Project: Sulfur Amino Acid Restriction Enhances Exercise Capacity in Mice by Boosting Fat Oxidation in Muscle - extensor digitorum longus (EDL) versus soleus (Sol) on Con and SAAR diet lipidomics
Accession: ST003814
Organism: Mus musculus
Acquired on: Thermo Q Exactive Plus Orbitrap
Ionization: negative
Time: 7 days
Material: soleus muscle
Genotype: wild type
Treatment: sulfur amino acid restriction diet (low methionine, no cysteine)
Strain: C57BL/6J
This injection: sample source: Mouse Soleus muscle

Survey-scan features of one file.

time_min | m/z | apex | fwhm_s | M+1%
15.33 | 636.557 | 1.7e5 | 10 | -
15.33 | 978.639 | 1.4e5 | 25 | -
15.35 | 771.662 | 8.7e5 | 47 | -
15.35 | 773.875 | 4.9e5 | 10 | -
15.35 | 855.552 | 2.6e5 | 11 | -
15.35 | 791.712 | 2.6e5 | 18 | -
15.35 | 700.605 | 2.5e5 | 6 | -
15.35 | 944.639 | 2.5e5 | 8 | 55
15.35 | 693.512 | 2.3e5 | 12 | -
15.35 | 581.435 | 2.0e5 | 11 | -
15.35 | 760.306 | 1.8e5 | 12 | -
15.35 | 629.457 | 1.5e5 | 10 | -
15.35 | 900.612 | 1.5e5 | 8 | -
15.35 | 721.644 | 1.5e5 | 46 | -
15.37 | 874.558 | 9.6e5 | 12 | 60
15.37 | 889.702 | 8.0e5 | 11 | 53
15.37 | 813.597 | 6.9e5 | 32 | 52
15.37 | 977.730 | 5.9e5 | 12 | 69
15.37 | 729.616 | 3.8e5 | 33 | -
15.37 | 507.478 | 2.2e5 | 29 | -
15.37 | 682.610 | 1.7e5 | 10 | -
15.37 | 688.529 | 1.5e5 | 8 | -
15.37 | 629.573 | 1.5e5 | 21 | -
15.37 | 615.558 | 1.5e5 | 18 | -
15.37 | 634.543 | 1.4e5 | 8 | -
15.37 | 953.685 | 1.4e5 | 12 | -
15.37 | 822.643 | 1.3e5 | 8 | -
15.39 | 771.521 | 1.1e6 | 10 | 67
15.39 | 679.636 | 9.4e5 | 11 | 43
15.39 | 880.642 | 3.3e5 | 22 | 42
15.39 | 882.668 | 3.1e5 | 10 | 53
15.39 | 815.561 | 2.4e5 | 47 | -
15.39 | 608.453 | 2.1e5 | 11 | -
15.39 | 885.642 | 1.9e5 | 10 | -
15.39 | 955.844 | 1.6e5 | 8 | -
15.39 | 809.550 | 1.6e5 | 17 | -
15.39 | 667.595 | 1.5e5 | 33 | -
15.39 | 757.647 | 1.3e5 | 26 | -
15.42 | 647.635 | 5.2e5 | 10 | 52
15.42 | 223.028 | 2.2e5 | 19 | -
